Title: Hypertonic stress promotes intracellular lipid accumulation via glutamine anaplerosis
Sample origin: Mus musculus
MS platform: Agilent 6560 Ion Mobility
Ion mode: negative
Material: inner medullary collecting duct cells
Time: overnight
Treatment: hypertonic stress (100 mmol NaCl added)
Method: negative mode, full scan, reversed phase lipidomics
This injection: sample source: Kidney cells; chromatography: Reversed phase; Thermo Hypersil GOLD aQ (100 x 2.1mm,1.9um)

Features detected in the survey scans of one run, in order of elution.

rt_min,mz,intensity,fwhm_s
10.08,226.9967,1.6e4,137
10.08,717.5145,1.4e4,8
10.08,276.9966,1.3e4,114
10.08,403.0127,1.1e4,276
10.08,637.0383,8.7e3,11
10.09,817.5026,1.8e4,21
10.09,236.9977,1.4e4,326
10.09,363.0086,1.3e4,90
10.09,337.0077,1.2e4,8
10.09,543.0261,1.1e4,319
10.09,439.0137,1.1e4,308
10.09,818.5520,1.1e4,17
10.09,299.0032,9.7e3,12
10.11,341.0053,1.9e4,233
10.11,339.0074,1.4e4,332
10.11,335.0063,1.1e4,57
10.11,266.9879,9.8e3,23
10.11,267.0060,8.5e3,23
10.13,309.0007,1.8e4,278
10.13,846.5853,1.8e4,18
10.13,429.0163,1.2e4,159
10.13,441.0112,1.1e4,80
10.13,273.0086,1.1e4,14
10.13,205.0072,8.4e3,21
10.14,242.9904,1.3e4,24
10.14,767.4873,1.1e4,24
10.14,244.9965,1.0e4,10
10.16,369.0038,1.2e4,21
10.16,754.5031,9.0e3,13
10.16,774.5294,8.6e3,23
10.18,323.0101,1.7e4,334
10.18,477.0201,1.2e4,290
10.19,264.9911,1.1e4,51
10.19,720.4804,1.1e4,18
10.19,283.0043,9.9e3,15
10.19,218.9880,9.1e3,32
10.21,273.0144,1.2e4,8
10.21,447.0185,1.2e4,270
10.21,315.0070,1.0e4,33
10.21,327.0019,1.0e4,21
10.21,867.5181,9.8e3,12
10.21,347.0064,9.7e3,46
10.21,738.5080,7.7e3,13
10.23,879.5031,1.2e4,8
10.23,399.0119,1.2e4,191
10.23,844.5697,1.2e4,23
10.23,244.9849,9.9e3,14
10.24,511.0231,1.1e4,218
10.24,251.0032,9.1e3,48
10.24,369.0338,8.6e3,11
10.24,211.0001,7.7e3,88
10.26,401.0104,1.5e4,324
10.26,780.5186,1.3e4,23
10.26,411.0133,1.1e4,240
10.26,305.0067,1.1e4,28
10.26,245.0018,1.0e4,16
10.26,214.9953,9.2e3,91
10.26,212.9963,7.9e3,10
10.28,194.9896,1.5e4,137
10.28,391.0065,1.5e4,178
10.28,329.0057,1.1e4,90
10.28,379.0096,1.1e4,164
10.28,615.0305,1.1e4,323
10.28,216.9915,9.3e3,98
10.28,459.0210,8.9e3,10
10.28,260.9962,8.8e3,16
10.29,283.0181,9.2e3,9
10.31,413.0128,1.4e4,267
10.31,843.5201,1.3e4,26
10.31,247.0006,1.2e4,330
10.31,371.0101,1.2e4,267
10.31,347.0103,8.6e3,13
10.33,915.5989,2.1e4,7
10.33,1191.7700,1.6e4,7
10.33,282.9990,1.0e4,9
10.34,697.0384,1.0e4,325
10.36,538.4921,9.8e3,14
10.36,305.0203,9.2e3,7
10.38,870.5856,8.7e3,34
10.39,264.9960,1.3e4,12
10.39,271.0059,8.8e3,20
10.41,228.9911,1.0e4,121
10.41,180.9906,9.7e3,272
10.41,219.0041,9.2e3,32
10.41,797.5176,9.1e3,14
10.43,281.0003,1.5e4,346
10.43,289.0070,1.3e4,75
10.43,449.0158,1.2e4,331
10.43,567.0253,1.1e4,124
10.43,263.0033,1.0e4,57
10.43,679.0368,9.8e3,79
10.43,521.4937,9.3e3,9
10.44,311.0055,8.7e3,30
10.48,905.5190,2.5e4,10
10.48,565.0261,1.2e4,140
10.48,315.0027,9.2e3,13
10.49,469.0198,1.3e4,325
10.49,798.5277,1.1e4,15
10.49,762.5096,8.7e3,10
10.51,720.4817,2.4e4,9
10.53,856.5065,1.7e4,21
10.53,363.3273,1.3e4,7
10.53,459.0212,1.0e4,13
10.53,347.0093,9.4e3,6
10.53,218.9965,8.6e3,13
10.53,216.9929,8.3e3,14
10.54,291.0062,1.8e4,313
10.54,483.0174,1.3e4,38
10.54,285.0019,1.2e4,17
10.54,244.9967,9.7e3,17
10.54,919.5541,9.7e3,8
10.54,212.9992,8.9e3,32
10.54,754.5031,8.1e3,8
10.56,283.0047,1.2e4,22
10.58,467.0163,1.2e4,336
10.58,304.9979,1.2e4,19
10.59,788.5421,1.3e4,62
10.59,473.0154,1.2e4,239
10.59,231.0040,1.1e4,90
10.59,242.9875,1.0e4,5
10.59,732.5104,8.5e3,6
10.61,301.0053,1.3e4,330
10.61,678.4715,1.3e4,10
10.61,421.0128,1.2e4,92
10.61,305.0071,1.2e4,22
10.61,779.0456,9.1e3,65
10.61,229.1442,8.1e3,59
10.63,541.0252,1.1e4,326
10.63,805.4900,8.8e3,34
10.64,738.5080,9.6e3,16
10.64,731.4876,8.0e3,17
10.66,735.4824,7.9e3,7
10.68,351.0076,1.6e4,270
10.68,794.5489,1.0e4,9
10.68,822.5820,8.4e3,25
10.69,453.0151,1.1e4,329
10.69,848.5981,8.3e3,20
10.71,564.4037,2.4e4,8
10.71,650.4036,1.6e4,8
10.71,845.5874,1.2e4,9
10.71,917.5395,1.2e4,10
10.71,427.0156,1.1e4,155
10.71,680.4145,1.0e4,8
10.73,455.0157,1.5e4,332
10.73,297.0018,1.1e4,68
10.73,271.0175,8.2e3,9
10.74,317.0043,1.3e4,325
10.74,387.0151,1.2e4,113
10.74,162.9828,1.0e4,86
10.74,841.0496,8.4e3,326
10.74,869.0527,8.4e3,156
10.74,955.0597,7.9e3,186
10.76,927.5368,1.7e4,31
10.76,242.9909,1.4e4,25
10.76,257.0035,1.2e4,209
10.76,313.0062,1.1e4,42
10.76,507.0220,1.1e4,306
10.76,501.0215,1.1e4,158
10.76,337.0278,9.7e3,18
10.76,235.0005,9.1e3,320
10.76,233.0040,8.9e3,53
10.76,693.4706,8.0e3,13
10.77,319.0032,1.6e4,37
10.77,345.0086,1.2e4,220
10.77,513.0216,1.1e4,320
10.77,611.0305,1.1e4,181
10.77,503.0200,1.1e4,83
10.77,244.9975,9.7e3,8
10.77,212.9969,8.2e3,34
10.79,405.0147,1.6e4,278
10.79,413.0134,1.3e4,35
10.79,395.0111,1.3e4,37
10.79,551.0259,1.3e4,330
10.79,273.0099,1.2e4,37
10.79,451.0159,1.2e4,27
10.79,274.9986,1.2e4,106
10.79,353.0084,1.1e4,142
10.79,365.0119,1.1e4,38
10.79,224.9986,1.1e4,305
10.79,587.0274,1.1e4,329
10.79,403.0113,1.1e4,43
10.79,343.0063,1.1e4,168
10.79,491.0194,9.4e3,16
10.79,222.9990,8.7e3,88
10.81,269.0018,1.6e4,322
10.81,355.0134,1.5e4,188
10.81,415.0151,1.3e4,332
10.81,333.0099,1.3e4,212
10.81,285.0006,1.3e4,19
10.81,389.0100,1.2e4,234
10.81,579.0277,1.2e4,326
10.81,643.0336,1.2e4,324
10.81,361.0097,1.2e4,185
10.81,264.9914,1.2e4,36
10.81,303.0045,1.2e4,18
10.81,655.0346,1.1e4,323
10.81,527.0237,1.1e4,324
10.81,663.0337,1.1e4,119
10.81,279.0028,1.0e4,67
10.81,555.0243,1.0e4,325
